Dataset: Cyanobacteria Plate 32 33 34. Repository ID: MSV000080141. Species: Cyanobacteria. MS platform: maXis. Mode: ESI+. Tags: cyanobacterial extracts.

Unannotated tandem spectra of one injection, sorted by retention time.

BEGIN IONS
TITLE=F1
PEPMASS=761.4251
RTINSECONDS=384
135.080 100
173.097 28
191.106 14
209.117 92
309.207 15
325.180 17
493.257 84
494.260 30
593.346 43
594.346 15
END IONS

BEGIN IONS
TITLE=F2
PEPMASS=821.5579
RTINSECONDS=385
535.210 3
817.600 8
818.601 7
821.557 100
END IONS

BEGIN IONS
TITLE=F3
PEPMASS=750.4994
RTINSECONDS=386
121.065 6
131.068 3
147.080 8
165.091 5
219.121 3
233.190 22
234.191 4
277.214 12
278.218 6
750.499 100
END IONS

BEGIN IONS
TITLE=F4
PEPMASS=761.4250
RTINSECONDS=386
135.080 100
173.097 18
209.117 59
325.178 34
493.257 74
493.316 14
494.264 16
593.345 54
594.349 15
757.460 23
END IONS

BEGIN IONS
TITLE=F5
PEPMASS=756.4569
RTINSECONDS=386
135.078 3
209.117 2
213.074 3
234.193 2
442.284 2
493.250 2
593.336 2
752.506 8
753.507 3
756.457 100
END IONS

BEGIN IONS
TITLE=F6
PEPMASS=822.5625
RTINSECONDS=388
385.173 7
818.605 6
819.482 5
819.602 5
822.562 100
END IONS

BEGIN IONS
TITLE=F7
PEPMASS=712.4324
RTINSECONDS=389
133.085 2
169.046 2
233.174 2
318.199 2
651.416 1
708.481 4
709.480 2
710.785 2
712.432 100
END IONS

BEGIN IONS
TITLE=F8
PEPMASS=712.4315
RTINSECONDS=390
272.146 1
347.729 1
649.423 1
708.478 3
709.481 2
710.486 1
710.748 1
712.432 100
END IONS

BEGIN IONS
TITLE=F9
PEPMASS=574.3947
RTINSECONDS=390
107.047 8
135.081 42
147.082 6
173.096 31
191.108 13
253.144 8
309.206 100
310.209 10
471.334 8
574.395 38
END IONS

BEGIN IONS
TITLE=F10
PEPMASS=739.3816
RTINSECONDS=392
135.082 16
136.081 5
210.122 7
291.220 7
331.196 4
385.179 10
737.479 6
739.380 100
END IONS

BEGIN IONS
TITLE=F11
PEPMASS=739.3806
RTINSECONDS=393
134.102 3
135.084 5
325.175 3
385.176 4
494.256 3
495.266 3
737.493 3
739.380 100
END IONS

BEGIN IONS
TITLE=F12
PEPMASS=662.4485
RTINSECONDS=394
121.065 5
147.081 3
165.092 3
219.122 2
233.190 15
234.193 3
277.216 8
278.218 2
645.415 2
662.448 100
END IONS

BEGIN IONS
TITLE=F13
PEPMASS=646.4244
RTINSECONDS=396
147.079 8
219.117 7
233.191 11
265.164 7
269.118 9
277.216 21
321.234 10
429.375 15
643.475 100
644.476 66
END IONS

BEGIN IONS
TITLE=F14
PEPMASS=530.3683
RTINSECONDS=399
107.050 6
135.080 40
173.096 15
175.111 4
191.106 5
253.142 5
265.180 100
266.182 5
309.205 15
530.369 6
END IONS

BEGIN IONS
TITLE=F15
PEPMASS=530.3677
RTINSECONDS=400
107.050 7
135.080 57
173.096 18
175.111 7
209.117 7
253.142 9
265.180 100
266.182 9
309.206 24
530.365 8
END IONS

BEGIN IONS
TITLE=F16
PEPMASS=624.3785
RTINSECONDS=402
123.116 8
331.953 10
393.964 13
405.406 14
413.977 9
459.444 22
540.007 11
558.009 16
622.029 100
624.378 46
END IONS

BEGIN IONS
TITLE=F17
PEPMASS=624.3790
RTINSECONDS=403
287.945 11
387.396 7
415.974 10
461.446 7
477.987 9
540.006 10
558.023 7
620.897 7
622.028 100
624.379 53
END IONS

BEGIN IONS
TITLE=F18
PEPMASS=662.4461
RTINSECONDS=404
115.077 10
121.064 13
205.149 10
223.141 10
233.188 15
279.159 9
389.248 12
447.291 8
491.323 9
662.447 100
END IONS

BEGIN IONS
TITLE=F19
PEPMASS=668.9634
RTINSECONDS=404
117.092 8
161.122 5
175.133 11
389.243 7
447.290 6
660.455 9
660.955 5
665.447 8
667.404 100
668.955 7
END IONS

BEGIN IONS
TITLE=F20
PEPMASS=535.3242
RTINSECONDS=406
131.100 3
135.081 20
173.097 5
209.117 12
265.179 26
266.185 10
309.204 6
310.208 3
433.287 3
535.323 100
END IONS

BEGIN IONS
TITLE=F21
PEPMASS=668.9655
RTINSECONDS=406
94.069 10
101.076 7
115.078 9
251.181 9
317.186 8
331.205 9
448.287 9
660.450 10
667.400 100
668.957 16
END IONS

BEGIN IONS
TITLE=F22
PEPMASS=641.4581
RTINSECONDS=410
135.079 10
186.120 7
193.139 6
331.203 5
371.148 5
447.290 6
479.407 16
619.387 5
639.267 5
641.459 100
END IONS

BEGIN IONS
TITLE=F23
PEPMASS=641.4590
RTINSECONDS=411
98.984 8
115.076 9
135.082 12
163.041 8
243.161 9
371.156 14
479.406 12
639.284 14
639.433 9
641.461 100
END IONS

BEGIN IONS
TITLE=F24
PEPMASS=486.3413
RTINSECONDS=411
135.081 56
149.094 5
173.096 4
209.117 5
233.189 6
254.095 4
265.180 100
266.181 8
357.186 8
486.342 48
END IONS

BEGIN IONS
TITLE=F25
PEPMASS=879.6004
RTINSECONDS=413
875.650 14
876.625 6
877.414 5
877.638 8
879.602 100
END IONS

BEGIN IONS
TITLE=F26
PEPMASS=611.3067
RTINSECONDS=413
135.084 4
145.071 8
147.045 4
186.121 10
201.129 5
608.354 5
609.389 6
611.306 100
END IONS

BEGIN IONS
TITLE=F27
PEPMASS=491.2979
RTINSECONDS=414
107.051 4
132.111 3
135.081 14
136.085 3
137.042 2
198.086 3
265.179 27
266.184 3
431.282 2
491.298 100
END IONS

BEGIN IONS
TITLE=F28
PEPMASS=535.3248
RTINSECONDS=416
135.081 17
173.095 8
191.105 7
209.117 12
219.171 5
265.178 25
266.185 4
419.258 4
532.398 8
535.322 100
END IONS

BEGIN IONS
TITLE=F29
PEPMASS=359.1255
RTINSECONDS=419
116.052 19
117.059 4
243.073 6
245.075 4
359.125 100
END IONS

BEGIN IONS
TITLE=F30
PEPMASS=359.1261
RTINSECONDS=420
109.101 2
116.053 31
148.024 3
172.117 5
210.086 2
243.072 7
272.111 4
342.317 2
357.231 3
359.126 100
END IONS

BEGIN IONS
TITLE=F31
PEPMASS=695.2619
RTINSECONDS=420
116.053 19
172.115 5
243.071 4
339.141 2
359.126 100
360.129 22
361.121 9
362.121 2
465.258 2
END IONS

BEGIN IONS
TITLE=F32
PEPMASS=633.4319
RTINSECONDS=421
117.072 6
121.063 6
175.130 9
203.048 10
219.160 7
313.275 6
359.125 9
413.375 8
631.404 6
633.432 100
END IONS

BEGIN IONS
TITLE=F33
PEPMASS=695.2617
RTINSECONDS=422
116.054 20
156.138 5
172.116 15
173.116 5
272.105 4
359.126 100
360.126 18
361.122 14
361.236 5
692.418 4
END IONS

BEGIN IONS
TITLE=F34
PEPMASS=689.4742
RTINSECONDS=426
107.047 11
117.093 11
135.081 100
136.085 11
173.096 14
325.180 14
419.222 40
420.220 18
593.346 34
594.350 16
END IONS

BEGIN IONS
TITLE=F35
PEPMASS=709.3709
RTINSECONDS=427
135.081 5
141.087 3
161.117 3
237.172 3
307.209 2
361.239 3
420.232 2
491.315 3
707.488 7
709.370 100
END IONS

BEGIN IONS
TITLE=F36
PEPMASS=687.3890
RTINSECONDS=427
107.048 12
135.080 100
136.083 11
173.095 14
309.208 9
419.221 58
420.223 20
593.345 19
594.350 7
595.350 5
END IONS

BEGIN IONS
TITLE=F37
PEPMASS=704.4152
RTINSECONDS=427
135.080 100
136.084 14
173.096 24
253.144 12
419.221 48
420.224 22
593.341 24
594.358 12
701.458 14
702.534 10
END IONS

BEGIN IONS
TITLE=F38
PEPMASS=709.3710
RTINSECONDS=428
117.090 4
135.079 8
136.083 4
147.103 3
263.186 4
265.173 4
295.204 3
707.411 3
707.489 6
709.371 100
END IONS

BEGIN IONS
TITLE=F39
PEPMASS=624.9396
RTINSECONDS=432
117.089 7
161.117 7
175.134 7
233.177 7
265.179 11
477.987 8
622.028 100
623.033 20
623.283 13
624.931 7
END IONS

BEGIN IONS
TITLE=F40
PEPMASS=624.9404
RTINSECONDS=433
135.078 5
351.957 5
561.253 9
563.254 8
616.931 5
622.030 100
622.108 8
623.030 19
623.286 36
624.935 5
END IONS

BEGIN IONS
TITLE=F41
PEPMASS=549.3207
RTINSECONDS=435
107.051 18
135.081 100
136.086 11
173.094 18
244.163 7
265.177 13
325.179 24
326.186 7
327.196 9
549.320 48
END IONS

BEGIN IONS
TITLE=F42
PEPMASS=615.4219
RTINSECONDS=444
147.102 9
201.127 6
233.171 12
295.198 6
395.370 9
447.283 8
491.294 9
492.309 8
613.334 16
615.423 100
END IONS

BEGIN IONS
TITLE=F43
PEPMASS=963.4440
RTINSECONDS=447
135.081 62
173.096 12
209.117 50
227.083 100
229.081 27
325.179 22
493.258 69
494.262 18
511.224 15
777.399 12
END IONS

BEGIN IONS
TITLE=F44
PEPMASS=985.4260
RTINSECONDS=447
135.081 13
136.086 9
209.118 25
227.084 31
228.088 14
229.078 33
325.181 12
493.255 27
494.265 11
985.426 100
END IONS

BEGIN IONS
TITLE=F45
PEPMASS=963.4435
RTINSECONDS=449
135.080 52
209.117 53
227.083 100
228.088 23
229.079 31
325.178 18
493.257 39
494.262 20
511.223 26
777.399 14
END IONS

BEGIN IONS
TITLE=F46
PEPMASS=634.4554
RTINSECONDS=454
109.104 12
115.075 10
131.084 11
175.133 27
226.170 18
351.262 10
405.400 15
459.442 24
632.476 13
634.458 100
END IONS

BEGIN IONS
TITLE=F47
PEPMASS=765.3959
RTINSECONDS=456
129.051 10
175.134 14
183.099 8
233.172 8
272.697 8
313.273 10
373.177 8
389.255 10
526.387 9
765.397 100
END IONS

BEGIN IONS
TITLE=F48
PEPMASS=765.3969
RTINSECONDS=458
117.092 4
135.080 4
275.175 4
301.213 4
313.274 5
419.265 4
457.244 4
587.471 5
693.344 5
765.396 100
END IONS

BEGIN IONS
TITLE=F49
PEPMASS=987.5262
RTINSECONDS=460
135.082 43
209.117 100
210.120 17
251.163 36
325.179 13
493.256 53
494.265 9
777.399 12
819.444 13
985.421 9
END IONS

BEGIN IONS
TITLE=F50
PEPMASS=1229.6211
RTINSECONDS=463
135.080 36
209.116 100
210.121 19
325.180 19
493.257 95
493.324 11
494.258 31
777.395 27
778.401 16
1229.613 11
END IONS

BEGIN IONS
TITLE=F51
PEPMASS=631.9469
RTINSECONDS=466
133.086 30
244.165 32
262.192 32
278.200 31
295.200 35
563.370 31
623.928 48
628.502 100
629.502 92
631.956 39
END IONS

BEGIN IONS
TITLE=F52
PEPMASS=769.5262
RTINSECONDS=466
149.060 100
150.063 8
165.092 5
173.117 5
175.131 5
193.083 7
233.191 9
277.215 9
278.219 5
766.398 5
END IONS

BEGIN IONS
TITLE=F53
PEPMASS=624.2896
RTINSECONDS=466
175.133 4
487.245 5
517.260 10
533.253 7
561.250 100
562.252 42
563.257 15
573.247 6
622.029 20
624.289 48
END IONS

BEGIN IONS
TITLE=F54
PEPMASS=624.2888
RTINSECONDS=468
117.091 8
477.986 6
517.259 7
533.252 10
540.005 8
561.249 100
562.252 28
563.256 14
622.026 53
624.287 42
END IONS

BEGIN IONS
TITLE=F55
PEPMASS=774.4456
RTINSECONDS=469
149.059 17
235.130 41
309.169 19
339.289 67
340.294 19
383.224 27
573.413 26
591.425 39
592.427 20
774.448 100
END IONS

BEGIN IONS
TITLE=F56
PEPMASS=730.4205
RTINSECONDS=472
149.058 7
230.146 5
291.203 5
313.275 7
331.283 11
383.219 5
401.292 11
497.344 8
728.468 6
730.422 100
END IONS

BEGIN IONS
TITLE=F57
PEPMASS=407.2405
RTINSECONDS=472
105.071 4
177.115 7
195.123 14
407.241 100
END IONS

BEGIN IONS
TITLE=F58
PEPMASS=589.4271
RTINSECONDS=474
147.101 8
175.134 12
219.162 8
233.171 9
379.391 20
411.288 7
411.362 39
412.364 14
415.416 13
589.427 100
END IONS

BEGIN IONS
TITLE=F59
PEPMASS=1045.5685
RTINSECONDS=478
135.081 47
173.096 18
209.118 100
210.121 10
309.207 25
325.180 33
493.258 25
593.348 20
777.399 16
1045.566 11
END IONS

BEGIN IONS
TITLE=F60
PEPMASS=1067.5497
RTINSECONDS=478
135.078 18
209.117 18
210.119 7
309.205 9
493.263 7
494.261 6
669.502 6
777.395 8
1046.575 6
1067.552 100
END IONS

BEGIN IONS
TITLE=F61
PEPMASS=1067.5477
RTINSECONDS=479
135.080 11
173.100 8
209.117 26
253.144 8
309.205 8
325.179 18
669.487 8
778.402 19
878.480 7
1067.547 100
END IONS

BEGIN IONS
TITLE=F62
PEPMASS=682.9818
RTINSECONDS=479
117.093 20
147.102 25
149.060 96
175.131 37
233.178 22
375.233 19
607.403 20
680.436 89
681.441 61
682.982 100
END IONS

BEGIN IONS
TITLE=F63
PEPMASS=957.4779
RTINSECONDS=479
133.066 10
135.081 50
173.095 10
209.116 100
210.121 15
221.117 19
325.179 40
326.183 8
493.259 12
957.481 14
END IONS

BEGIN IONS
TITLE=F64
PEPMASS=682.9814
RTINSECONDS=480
117.091 31
149.060 100
161.116 27
233.184 25
266.177 27
491.318 25
674.965 23
680.437 34
681.434 39
682.983 53
END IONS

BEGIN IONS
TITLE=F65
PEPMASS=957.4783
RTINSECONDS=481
135.080 46
209.117 100
210.118 23
221.116 22
325.180 44
326.185 14
493.257 15
494.261 12
505.256 13
957.473 17
END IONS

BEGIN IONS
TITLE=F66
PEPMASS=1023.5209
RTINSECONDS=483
135.080 22
136.085 7
209.116 29
265.178 23
266.183 13
325.179 9
494.257 9
550.323 10
778.405 10
1023.522 100
END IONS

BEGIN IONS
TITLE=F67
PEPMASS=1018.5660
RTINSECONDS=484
135.080 70
209.118 90
265.179 100
325.180 60
493.258 38
494.259 24
549.321 45
777.394 31
833.464 27
1018.566 23
END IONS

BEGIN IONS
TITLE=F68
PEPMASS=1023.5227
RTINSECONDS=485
135.081 19
209.116 27
210.121 13
265.178 23
266.179 8
325.180 10
493.259 12
494.269 10
777.396 8
1023.522 100
END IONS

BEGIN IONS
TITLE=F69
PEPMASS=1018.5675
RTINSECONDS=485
135.080 52
191.105 18
209.117 100
210.121 23
265.179 84
325.180 48
493.260 51
494.261 22
550.321 25
777.400 19
END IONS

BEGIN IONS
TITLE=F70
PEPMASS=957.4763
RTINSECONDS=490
135.079 53
136.083 13
209.117 100
210.121 13
221.118 25
325.179 56
326.182 16
493.260 22
505.259 16
957.470 27
END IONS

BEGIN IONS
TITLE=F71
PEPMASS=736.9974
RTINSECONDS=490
117.090 17
175.131 12
233.169 11
433.280 10
651.432 14
734.013 36
734.512 33
735.015 10
735.496 10
736.995 100
END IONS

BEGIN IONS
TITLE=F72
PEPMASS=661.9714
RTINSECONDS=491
109.101 78
117.093 48
175.131 100
197.132 52
209.134 70
225.129 45
471.287 46
581.399 50
641.416 82
642.421 59
END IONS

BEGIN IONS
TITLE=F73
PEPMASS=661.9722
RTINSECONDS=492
109.101 100
117.092 69
149.095 46
173.130 46
265.194 54
382.259 47
641.417 51
642.428 44
652.453 51
661.971 63
END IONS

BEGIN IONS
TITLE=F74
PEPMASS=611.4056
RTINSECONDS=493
159.118 10
205.139 11
445.282 11
531.246 11
550.250 14
592.256 11
609.267 100
609.381 13
609.423 17
611.409 25
END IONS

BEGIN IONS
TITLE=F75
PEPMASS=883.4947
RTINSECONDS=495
173.122 2
291.159 4
326.182 2
458.242 2
563.383 2
593.337 2
862.513 3
880.090 2
880.608 3
883.497 100
END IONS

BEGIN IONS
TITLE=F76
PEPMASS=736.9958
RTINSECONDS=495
115.077 20
161.119 22
237.156 21
339.232 21
651.434 21
725.991 20
734.023 40
734.516 66
735.020 34
736.997 100
END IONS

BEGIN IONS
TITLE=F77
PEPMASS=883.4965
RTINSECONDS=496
135.081 5
156.135 1
173.097 2
325.180 1
457.245 1
594.345 1
595.359 1
651.442 1
864.537 1
883.496 100
END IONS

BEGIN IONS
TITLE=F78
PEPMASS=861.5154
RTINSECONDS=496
135.081 75
173.096 31
191.105 16
309.205 41
325.179 41
457.235 24
593.345 100
594.349 39
858.610 26
861.517 54
END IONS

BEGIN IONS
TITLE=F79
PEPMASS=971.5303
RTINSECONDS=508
107.051 11
135.081 100
136.085 16
309.205 10
325.179 33
419.222 18
420.227 12
593.345 30
703.359 16
704.369 12
END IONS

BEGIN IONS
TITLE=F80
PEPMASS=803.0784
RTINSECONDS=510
115.075 13
156.134 13
173.116 16
175.132 20
251.185 16
329.738 15
399.209 23
431.183 100
491.323 13
563.391 15
END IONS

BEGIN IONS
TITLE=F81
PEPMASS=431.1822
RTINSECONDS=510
133.097 4
137.129 4
149.095 4
156.137 3
171.113 3
210.089 5
243.074 5
411.365 6
414.372 4
431.182 100
END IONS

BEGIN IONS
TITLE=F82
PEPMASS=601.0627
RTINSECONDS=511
95.085 6
121.099 6
149.130 4
387.397 14
405.408 15
423.419 100
424.421 23
441.429 19
442.430 5
535.352 5
END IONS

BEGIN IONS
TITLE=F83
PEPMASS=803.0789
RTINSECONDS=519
115.075 75
117.090 100
161.116 54
219.159 79
233.174 44
279.206 52
313.274 64
491.315 63
785.470 56
801.471 76
END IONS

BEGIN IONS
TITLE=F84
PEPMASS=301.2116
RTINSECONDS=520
103.076 4
239.236 4
240.240 24
241.242 5
257.246 18
258.251 81
259.254 16
276.260 28
277.265 4
301.211 100
END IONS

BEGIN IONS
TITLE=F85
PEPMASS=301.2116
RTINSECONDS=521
229.230 6
239.236 14
240.238 22
257.246 28
258.252 97
259.253 23
275.260 9
276.263 22
299.279 6
301.210 100
END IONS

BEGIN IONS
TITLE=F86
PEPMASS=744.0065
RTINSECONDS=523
117.091 21
175.136 14
219.163 18
233.175 14
295.200 14
375.230 17
505.329 15
741.023 49
741.526 53
744.003 100
END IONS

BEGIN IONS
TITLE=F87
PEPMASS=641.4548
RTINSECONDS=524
145.086 7
179.110 8
201.126 15
219.157 8
233.178 7
300.875 7
571.395 8
639.287 13
639.406 11
641.455 100
END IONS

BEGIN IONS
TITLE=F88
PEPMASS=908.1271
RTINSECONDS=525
115.076 30
117.090 26
138.094 13
173.117 15
175.130 19
200.164 100
201.167 23
219.157 18
233.171 17
528.354 14
END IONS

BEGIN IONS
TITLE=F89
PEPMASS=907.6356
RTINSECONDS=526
156.134 8
173.117 7
175.132 6
200.164 100
201.168 14
236.153 6
375.238 6
549.362 6
593.395 6
907.642 36
END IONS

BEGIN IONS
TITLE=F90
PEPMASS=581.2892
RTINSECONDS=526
107.049 12
135.080 100
147.080 13
163.074 13
173.095 18
185.095 10
297.149 13
325.178 38
326.182 13
581.292 80
END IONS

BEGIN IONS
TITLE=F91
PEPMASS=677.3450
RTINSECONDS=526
97.064 6
137.106 6
175.132 6
186.121 8
208.140 7
266.181 7
447.295 6
675.383 6
675.505 6
677.345 100
END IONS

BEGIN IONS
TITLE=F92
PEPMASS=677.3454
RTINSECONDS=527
219.160 5
231.160 4
291.214 6
447.282 4
491.314 4
582.286 4
583.291 5
675.407 4
675.498 6
677.345 100
END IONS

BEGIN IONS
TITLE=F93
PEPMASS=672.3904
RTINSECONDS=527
135.081 41
136.084 15
173.096 15
325.181 25
581.289 100
582.294 46
583.297 10
639.449 9
669.442 11
670.456 51
END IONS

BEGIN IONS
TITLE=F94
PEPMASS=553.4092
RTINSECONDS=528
113.059 8
115.078 5
116.082 7
159.122 4
175.130 8
233.171 5
275.199 8
301.208 6
319.224 4
553.408 100
END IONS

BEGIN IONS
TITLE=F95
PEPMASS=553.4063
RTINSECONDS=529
99.081 5
175.138 5
177.112 5
275.197 7
301.213 10
389.246 5
503.326 4
551.267 6
551.346 4
553.408 100
END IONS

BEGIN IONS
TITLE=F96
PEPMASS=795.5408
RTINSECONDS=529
117.090 25
175.133 29
219.161 30
447.289 28
784.053 23
792.060 100
792.565 83
793.058 37
793.563 71
795.542 73
END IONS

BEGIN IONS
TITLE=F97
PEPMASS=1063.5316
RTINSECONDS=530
135.080 48
227.083 100
228.087 12
229.080 35
309.206 12
325.179 36
511.224 20
593.344 41
594.350 13
795.367 19
END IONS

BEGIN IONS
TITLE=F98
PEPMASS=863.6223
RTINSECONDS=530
117.091 4
156.137 5
173.116 4
175.130 4
200.164 100
201.168 10
202.170 3
205.141 3
665.442 5
863.619 34
END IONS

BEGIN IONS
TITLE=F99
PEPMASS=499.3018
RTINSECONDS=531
167.069 4
325.194 8
499.304 100
END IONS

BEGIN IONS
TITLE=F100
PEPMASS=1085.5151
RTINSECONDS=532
103.076 6
135.080 8
173.097 5
227.083 14
229.080 10
230.082 5
325.185 7
513.208 5
1080.598 5
1085.514 100
END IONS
